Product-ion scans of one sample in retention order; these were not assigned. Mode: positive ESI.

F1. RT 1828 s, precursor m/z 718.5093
115.0747 1
121.0668 1
129.0892 23
130.0949 2
291.2351 1
335.2596 1
379.2163 1
716.5107 1
718.5070 100

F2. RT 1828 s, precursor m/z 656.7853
101.0586 49
107.0884 40
113.0564 28
133.0843 40
265.1664 32
291.2124 28
311.1956 53
313.3075 80
316.1163 32
353.2069 59
357.3322 67
424.3085 28
451.3421 53
459.2899 100
460.2888 29
469.3600 36
623.5521 30
635.4208 28
639.5054 51
641.4689 45
643.4624 28
654.5027 70

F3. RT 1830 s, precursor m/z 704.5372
121.0646 26
261.2228 18
269.1835 17
291.2269 17
293.1685 25
305.2480 23
311.1819 35
331.2603 17
335.2563 14
337.1893 18
345.2712 17
349.2733 25
355.2066 88
356.2152 16
437.3239 31
495.3676 100
496.3656 50
553.4203 21
687.5049 85
688.5042 62
689.5082 15
702.5052 26

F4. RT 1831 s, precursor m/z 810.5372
91.0489 7
156.0796 3
163.0766 6
261.2508 4
305.2435 3
308.7085 3
339.1691 4
343.2073 3
383.2103 3
384.2002 3
409.3251 4
411.3619 3
423.2939 4
438.3439 3
442.3364 3
450.3382 3
457.0522 6
483.3361 3
626.4473 4
629.3627 3
741.4799 3
810.5311 100

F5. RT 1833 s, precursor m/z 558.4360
91.0486 4
101.0554 5
105.0659 9
107.0579 4
121.0649 8
261.2216 5
267.1615 5
281.1712 16
291.2299 100
292.2337 18
301.2510 3
305.2427 13
325.1935 3
349.2711 29
350.2726 4
541.4055 32
542.4113 10
543.4106 3
555.5499 5
556.5436 5
558.4310 6

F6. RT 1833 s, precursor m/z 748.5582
121.0651 1
135.0835 2
261.2211 4
269.1750 3
291.2280 3
305.2447 4
306.2498 1
331.2600 2
335.2561 6
337.1996 3
355.2086 7
399.2282 5
481.3472 19
482.3508 6
539.3895 16
540.3953 5
597.4286 2
731.5261 14
732.5286 9
733.5284 2
746.5620 3
748.5502 100

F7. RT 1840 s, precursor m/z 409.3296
133.0836 14
285.2777 9
347.3128 4
391.3401 100
392.3423 23
393.3558 3
409.3257 95

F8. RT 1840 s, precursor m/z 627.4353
115.0746 14
117.0884 5
129.0885 39
133.0845 11
265.1684 6
283.2633 5
291.2199 10
311.2235 7
313.3081 12
327.2092 6
335.2621 6
349.2537 5
353.2195 10
357.3281 9
358.3381 7
397.2464 5
411.3536 11
415.2532 7
429.3887 7
624.6136 5
625.3682 100
625.5936 8

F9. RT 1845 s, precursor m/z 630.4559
115.0772 1
129.0892 36
130.0948 3
291.2252 3
335.2628 2
487.2894 1
613.4175 2
630.4533 100

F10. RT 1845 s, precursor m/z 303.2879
61.0048 57
92.9816 55
105.0322 79
105.8507 64
135.0801 100
143.0688 30
274.0904 91
280.2134 92

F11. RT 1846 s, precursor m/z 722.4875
91.0484 4
117.0833 1
119.0791 1
121.0653 2
129.0853 5
163.0726 4
292.2287 2
295.1531 1
305.2430 3
339.1814 1
347.3076 5
349.2693 2
364.3383 1
395.3716 1
537.4734 2
565.2867 2
705.4632 2
706.4551 2
718.5029 1
719.5111 14
720.5148 13
722.4799 100

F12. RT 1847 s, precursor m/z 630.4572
129.0900 56
130.0927 4
291.2287 3
335.2565 3
630.4545 100

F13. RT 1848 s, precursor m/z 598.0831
107.0501 19
117.0877 22
133.0857 100
265.1644 23
267.1632 25
287.1934 19
291.2260 29
311.2014 26
313.3050 75
327.2012 30
335.2569 40
341.7760 17
353.2208 18
357.3333 41
358.3360 28
371.2195 22
385.2328 19
397.2511 25
415.2554 37
444.3273 21
585.4333 21
591.3563 22

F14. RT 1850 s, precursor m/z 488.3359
91.0498 100
92.0523 9
103.0491 4
105.0709 3
119.0783 3
121.0618 14
122.0632 3
163.0761 66
164.0793 3
250.0590 4
291.2317 11
306.1230 5
345.1697 19
346.1730 5
362.1885 19
418.2478 45
474.3106 41

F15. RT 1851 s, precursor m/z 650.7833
97.1007 34
109.0971 24
117.0982 37
133.0830 100
274.1831 29
283.1750 26
309.2738 41
310.1982 22
327.1913 26
339.3241 33
340.3234 25
353.2181 48
383.3535 40
397.2571 31
415.2503 31
442.2626 27
455.2670 25
481.2625 22
488.4239 50
509.4438 60
633.4392 33
635.3694 24

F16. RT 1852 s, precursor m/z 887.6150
101.0519 51
133.0860 100
275.1195 40
335.2171 45
357.1532 43
367.3152 45
369.3304 40
378.1853 65
397.3658 36
415.3349 38
421.2339 36
423.3004 42
505.4295 39
524.8116 45
556.5157 44
582.4646 39
639.3658 39
791.6003 44
808.9808 52
837.6215 42
872.7448 43
873.8477 41

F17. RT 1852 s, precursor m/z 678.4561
91.0502 8
119.0716 1
121.0645 3
129.0882 3
163.0721 5
261.2193 2
295.1460 2
305.2476 5
306.2491 1
314.7247 1
347.2713 1
349.2819 3
521.2739 2
521.4129 1
543.3805 1
659.4551 1
661.4425 2
662.4249 1
663.4419 2
675.4851 12
676.4871 14
678.4548 100

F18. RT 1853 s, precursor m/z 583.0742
89.0552 5
115.0693 10
117.0870 7
129.0885 100
133.0825 25
265.1610 10
282.2850 5
291.2330 5
309.2031 11
313.3105 22
314.3096 5
327.1995 11
353.2216 12
354.2193 5
357.3322 18
371.2223 9
397.2411 9
441.2663 5
503.3012 6
580.5670 6
581.3480 38
581.5494 15

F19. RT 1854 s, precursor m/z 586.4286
115.0729 3
121.0643 2
129.0892 68
130.0889 3
133.0836 3
291.2320 7
313.3006 3
335.2466 4
371.2182 3
586.4276 100

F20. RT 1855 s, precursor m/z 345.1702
116.0496 100
133.0769 19
172.1358 17
280.1831 21
281.2509 18
302.1401 10
305.2754 11
327.2083 52
328.1917 14

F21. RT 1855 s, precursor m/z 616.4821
101.0577 13
261.2151 14
267.1680 15
281.1790 10
291.2231 28
297.2727 45
301.2577 13
305.2472 22
307.2066 9
311.1833 13
325.1996 23
349.2752 49
350.2762 22
407.3099 9
408.3237 8
415.2490 34
425.3208 8
465.3507 22
599.4469 100
600.4550 30
601.4154 13
614.4672 15

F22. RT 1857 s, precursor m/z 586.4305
129.0885 100
130.0942 8
291.2276 8
335.2600 3
443.2616 4
586.4280 98

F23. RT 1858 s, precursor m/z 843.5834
98.0052 60
133.0852 96
310.2009 68
313.3118 44
317.2516 54
339.7000 100
345.1794 46
353.2167 64
365.2775 82
417.2306 60
421.3452 56
446.4385 70
457.3154 64
533.4373 58
649.3314 60
698.4492 60
723.4627 42
753.0520 52
833.5539 56
836.6000 98
837.0624 90
838.4728 64

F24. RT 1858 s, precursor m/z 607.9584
117.0871 27
250.9607 28
283.2612 29
285.0126 27
291.2142 26
299.0519 23
307.2566 49
309.9998 31
355.0633 100
356.0601 29
373.0755 24
382.1783 27
418.9977 27
425.3091 24
429.1006 45
430.0898 38
455.3398 51
482.3798 29
490.0446 25
521.7468 30
533.4278 28
606.3864 67

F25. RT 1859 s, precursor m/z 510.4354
89.0496 11
91.0386 9
128.0579 12
133.0804 10
135.0975 9
284.3290 13
301.2672 100
302.2723 27
305.2433 29
327.1958 12
340.2504 7
359.3218 11
360.3287 12
383.3125 8
421.3546 7
425.3148 7
438.2564 11
450.3101 9
493.3987 22
494.4000 13
508.3901 8
508.5704 88

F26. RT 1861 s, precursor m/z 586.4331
121.0643 4
129.0895 65
130.0892 8
291.2287 5
335.2504 4
443.2562 3
586.4302 100

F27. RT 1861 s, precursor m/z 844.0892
109.8984 24
271.2277 49
347.3312 28
357.3242 45
377.2355 31
378.1238 9
421.2137 45
427.4506 25
448.2670 42
481.2524 51
514.0179 24
553.2971 54
592.2856 36
611.3875 31
613.0459 61
725.0199 30
747.8954 16
765.8010 37
788.6174 33
811.5564 48
839.3677 34
844.0818 100

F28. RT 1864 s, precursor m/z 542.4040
115.0714 7
129.0886 100
130.0935 13
291.2288 16
335.2655 4
399.2299 9
400.2270 3
525.3835 6
542.4056 54

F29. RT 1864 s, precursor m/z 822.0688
133.0820 15
276.1501 17
295.6864 14
309.1859 16
313.3064 16
340.7246 8
342.2659 9
344.2565 9
353.1917 17
355.2473 11
357.3304 20
358.3389 13
421.2346 10
439.3264 10
441.2844 12
459.2567 9
503.3366 11
530.3032 8
813.5568 10
814.0720 45
814.5430 22
822.0746 100

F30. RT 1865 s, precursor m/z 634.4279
91.0474 3
116.0746 3
122.0670 3
129.0887 17
130.0897 6
163.0764 4
291.2295 7
292.2224 3
305.2436 3
317.2391 4
318.2510 3
335.2576 7
359.1954 4
379.2887 3
477.2554 5
481.3477 3
615.4406 2
617.4203 3
618.4175 3
631.4603 30
632.4579 22
634.4252 100

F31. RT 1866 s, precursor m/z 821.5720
117.0840 10
133.0835 25
274.1763 17
295.6830 18
296.1954 10
313.3065 20
314.3076 6
319.7596 8
341.7650 7
342.2794 9
353.2102 8
357.3321 13
363.7831 10
364.2878 10
385.7908 8
397.2363 8
408.3177 7
813.0500 23
813.5516 45
814.0564 24
814.5613 15
821.5671 100

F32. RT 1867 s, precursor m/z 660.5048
105.0651 5
121.0621 10
133.0815 5
267.1575 10
291.2269 12
305.2471 13
311.1828 33
312.1884 7
325.2007 25
335.2562 18
336.2591 6
345.2720 5
393.2996 13
394.3002 4
451.3400 30
452.3447 11
509.3845 13
643.4742 50
644.4819 20
645.4807 6
658.4940 4
660.4985 100

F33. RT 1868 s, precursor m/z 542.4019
129.0890 100
130.0911 8
291.2354 4
399.2299 4
542.4016 49

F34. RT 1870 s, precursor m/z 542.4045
129.0893 100
130.0943 6
291.2314 5
399.2401 3
542.4012 34

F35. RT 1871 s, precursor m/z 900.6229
95.0780 53
99.0449 68
309.2783 53
339.2058 47
349.1649 48
353.2099 48
364.2861 100
393.1884 47
399.3771 53
409.1889 48
413.3199 44
423.2950 57
424.3591 44
474.3445 48
525.3888 60
581.4421 47
589.5551 45
601.4081 57
612.3325 49
773.5391 69
813.6000 81
819.5546 49

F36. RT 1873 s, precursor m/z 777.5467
133.0866 16
177.1074 5
309.1895 4
313.3145 15
339.7238 6
341.7846 9
342.2806 11
353.2162 6
357.3343 11
358.3535 4
363.7802 10
364.2891 4
385.7956 9
397.2408 5
401.3654 5
427.7653 5
657.3928 5
769.0308 22
769.2250 5
769.5297 14
770.0316 7
777.5414 100

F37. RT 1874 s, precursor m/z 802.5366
121.0606 27
133.1171 28
276.1461 39
283.3482 25
292.7303 29
300.2140 27
333.1806 30
336.7918 29
397.2702 31
399.2734 27
420.2214 28
441.2961 34
479.3295 30
481.3506 79
493.3193 31
539.4036 73
597.4305 34
617.5359 50
785.5656 45
786.5095 28
787.5685 39
789.5831 100

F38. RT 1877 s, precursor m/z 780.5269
117.0939 4
254.1411 6
276.1707 3
289.7143 4
309.2775 36
322.2418 5
333.1817 12
344.7464 4
355.2331 5
366.2641 9
377.2215 11
378.2188 4
420.2311 4
443.2999 4
463.7876 4
465.2430 6
472.3202 4
569.2961 4
743.3707 5
767.5491 12
772.4998 9
780.5161 100

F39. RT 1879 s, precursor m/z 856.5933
109.0935 51
111.1246 40
113.0595 45
117.0844 69
133.0800 83
254.1448 38
277.2946 55
296.1881 45
305.1493 70
309.1873 42
370.2278 47
383.3535 47
393.1926 41
398.2390 39
423.2795 53
778.0369 90
791.4805 42
848.5629 40
849.1255 100
849.6080 46
851.0478 41
856.5824 87

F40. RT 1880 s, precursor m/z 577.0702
89.0556 24
95.0800 27
109.1223 18
133.0838 100
265.1633 58
283.2670 57
284.2497 19
287.1816 19
295.1133 24
309.1870 73
339.3319 51
349.1758 20
353.2387 22
355.2977 20
393.2120 29
397.2625 19
411.2868 18
459.2886 32
520.1738 26
564.3481 19
575.4020 35
575.5313 26

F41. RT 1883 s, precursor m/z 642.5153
117.0888 4
129.0882 12
133.0812 1
301.2748 4
302.2639 1
305.2491 1
309.1877 2
323.2148 1
367.2241 1
415.2499 1
459.2899 2
495.3865 2
496.3849 2
535.4357 3
623.4861 1
626.5082 1
627.4474 2
639.3967 2
639.5936 1
640.4012 3
640.5447 1
642.5123 100

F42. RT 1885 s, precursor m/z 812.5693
89.0524 15
97.0971 29
109.1018 28
113.0538 13
117.0864 20
133.0837 38
295.6888 14
317.7003 23
339.3264 37
355.7792 14
376.7976 24
383.3394 29
679.4056 21
733.5352 14
782.4968 16
804.0530 25
804.5474 100
805.0554 61
805.5582 29
805.7360 15
806.5467 14
807.5277 20

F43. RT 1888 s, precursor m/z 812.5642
109.1036 11
111.1148 19
117.0907 21
133.0849 47
265.1618 9
309.1906 13
317.7005 10
339.3221 23
353.2145 9
355.2805 9
383.3493 17
384.3506 10
397.2495 11
399.3037 13
734.0189 10
804.0406 25
804.5496 73
805.0536 39
805.5499 24
806.0593 9
806.5422 10
812.5645 100

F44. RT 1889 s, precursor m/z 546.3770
91.0498 40
107.0498 13
121.0616 29
133.0822 37
163.0706 42
267.1603 18
287.2364 13
291.2274 67
292.2419 19
309.1882 17
331.2447 12
335.2540 43
336.2638 27
389.1989 15
403.2148 26
503.3022 15
507.3210 14
509.3851 17
529.3704 25
543.4267 16
544.4030 20
546.3812 100

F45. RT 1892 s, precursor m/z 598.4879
111.1156 1
117.0884 2
129.0887 5
131.1003 1
257.2510 2
301.2690 12
302.2775 2
305.2513 1
323.2065 2
327.2048 1
345.2966 1
425.3260 1
451.3579 2
452.3572 1
491.3949 3
492.3869 1
581.4496 2
582.4426 1
583.4312 1
596.3769 1
596.4859 1
598.4850 100

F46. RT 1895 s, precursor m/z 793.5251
95.0797 25
109.0964 23
254.1380 24
265.0395 21
305.1526 23
309.2765 21
349.2127 21
349.7862 22
357.7808 22
373.6983 23
414.3786 21
479.2386 22
481.2664 29
524.2310 100
545.3501 32
604.5388 46
605.5533 59
625.4453 28
657.3491 28
659.3840 28
689.5349 23
785.0394 33

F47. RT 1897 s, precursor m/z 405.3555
97.0951 63
99.0374 73
105.0282 75
109.0990 65
123.1217 70
142.0859 62
255.1941 55
263.2338 68
270.0381 80
271.1040 68
281.2459 62
282.2609 65
283.2563 93
299.2497 100
300.2760 72
312.1213 50
317.1818 57
323.2148 62
352.3003 60
369.2946 70
390.1357 57
403.2941 63

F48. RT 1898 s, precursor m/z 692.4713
117.0905 22
133.0838 73
265.1634 14
295.6868 12
309.1877 14
313.3074 41
314.3131 14
341.7739 14
342.2739 16
353.2162 12
357.3344 32
363.7888 13
364.2904 13
569.3508 18
680.9728 19
681.4763 56
681.9772 26
682.4674 13
689.4959 36
689.9887 100
690.4897 55
692.4681 93

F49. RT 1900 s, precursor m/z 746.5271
95.0811 6
109.1000 8
111.1170 7
117.0897 7
133.0833 20
265.1656 7
295.6920 7
339.3230 15
340.3300 7
376.7958 10
383.3499 10
397.2474 10
398.8094 7
612.8797 7
613.3757 9
647.5034 6
738.0080 32
738.5110 32
739.0147 17
740.4691 8
744.5814 6
746.5244 100

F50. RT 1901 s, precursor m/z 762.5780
121.0652 3
261.2267 4
270.7096 3
291.2236 6
293.1631 4
299.7195 3
305.2457 3
311.1889 15
331.2628 3
332.2585 3
349.2621 5
355.2068 7
437.3219 19
438.3240 7
495.3621 19
496.3723 6
553.4076 3
554.4137 4
745.5345 18
746.5356 7
760.5793 4
762.5690 100

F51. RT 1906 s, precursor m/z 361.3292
105.0675 21
107.0618 15
109.0982 17
111.0026 11
116.0510 12
117.0858 11
131.1110 14
147.0904 13
265.1174 16
273.1511 11
303.2822 13
313.2713 11
315.2833 100
318.1341 20
327.2521 9
338.0468 11
341.3275 15
345.1519 12
345.2354 19
347.3030 30
359.1372 15
359.2351 14

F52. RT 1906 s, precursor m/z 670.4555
117.0944 38
133.0865 100
254.1432 30
265.1661 29
283.2603 31
309.1984 26
313.3117 69
314.3073 44
342.2750 32
353.2141 43
357.3399 56
358.3367 26
377.2129 25
397.2359 35
441.2747 28
658.9570 43
659.4629 64
661.4396 30
667.4734 27
667.9783 78
668.4812 58
668.6103 86

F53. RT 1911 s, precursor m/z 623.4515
117.0893 29
133.0815 100
265.1647 38
283.1682 15
295.6895 16
309.1856 25
313.3077 77
314.3065 19
319.7601 15
327.1983 17
341.7695 30
353.2176 37
357.3318 83
358.3393 18
377.2126 20
397.2386 34
494.3019 20
494.7934 15
502.8130 21
614.9338 24
615.4329 21
621.4351 20

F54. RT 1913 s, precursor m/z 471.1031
107.0874 1
116.0539 6
128.1385 3
133.0917 1
174.1431 1
268.0177 3
283.1669 1
284.0160 1
286.0366 5
288.0299 5
302.1621 1
309.0456 2
311.0403 1
311.1729 1
360.2525 1
395.1581 2
397.1479 1
453.2645 1
468.4128 2
468.7793 1
469.3622 3
471.1038 100

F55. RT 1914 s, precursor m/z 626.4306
111.1142 11
117.0898 28
131.0693 12
133.0840 100
254.1447 12
265.1677 10
309.1875 16
313.3068 41
314.3089 15
327.2001 13
333.1882 11
353.2114 13
357.3334 36
358.3345 13
377.2166 12
397.2417 15
494.2984 12
494.7940 11
503.3074 12
615.4374 14
617.4133 11
624.4470 11

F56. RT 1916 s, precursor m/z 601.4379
117.0896 20
129.0870 30
133.0852 100
265.1570 19
283.1679 21
291.2297 18
309.1918 22
311.1931 15
313.3080 68
314.3163 18
327.1975 17
353.2196 28
357.3333 63
358.3354 15
371.2255 15
397.2401 20
415.2556 19
441.2723 15
463.3880 15
472.2923 20
591.3647 24
601.4422 47

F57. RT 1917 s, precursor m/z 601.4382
111.1136 15
117.0892 27
129.0889 12
133.0844 100
177.1125 15
265.1603 25
283.1731 16
309.1882 33
313.3073 66
314.3088 17
327.1992 12
353.2151 38
357.3328 38
358.3383 14
397.2443 23
441.2667 19
472.2859 18
480.7918 13
547.3254 11
591.3607 17
592.9269 12
601.4442 22

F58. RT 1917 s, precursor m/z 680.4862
95.0802 17
97.0974 18
109.1019 21
111.1138 44
117.0925 25
133.0835 100
265.1671 24
295.6894 27
309.1888 28
317.7022 18
327.2034 16
339.3235 47
353.2152 31
354.7836 23
383.3491 52
397.2427 27
441.2656 14
546.8403 34
547.3351 17
671.9672 62
672.4691 46
672.9759 30

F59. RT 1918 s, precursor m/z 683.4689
95.0812 31
97.0950 24
111.1141 48
133.0840 90
265.1611 42
274.1758 23
309.1886 31
339.3213 79
353.2100 24
354.7833 27
371.2174 22
377.2919 22
383.3515 50
384.3564 29
397.2416 28
547.3359 32
672.4682 73
672.9722 33
680.4676 23
680.9875 100
681.4827 40
683.4600 59

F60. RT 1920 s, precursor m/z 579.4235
111.1167 15
117.0896 24
133.0839 100
265.1605 14
283.1763 19
309.1866 26
313.3077 80
314.3134 20
327.2017 11
353.2168 47
357.3323 48
371.2224 14
397.2425 31
441.2691 17
450.2639 11
459.2839 11
485.2882 16
503.3034 11
547.3397 10
551.4427 10
565.3616 10
577.3993 11

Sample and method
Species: Bacteria (unidentified marine isolate)
Instrument: micrOTOF-Q II
Extract: ethyl acetate
Medium: A1 liquid medium
Method: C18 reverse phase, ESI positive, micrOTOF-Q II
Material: bacterial culture extract
Insecticidal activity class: C
Study: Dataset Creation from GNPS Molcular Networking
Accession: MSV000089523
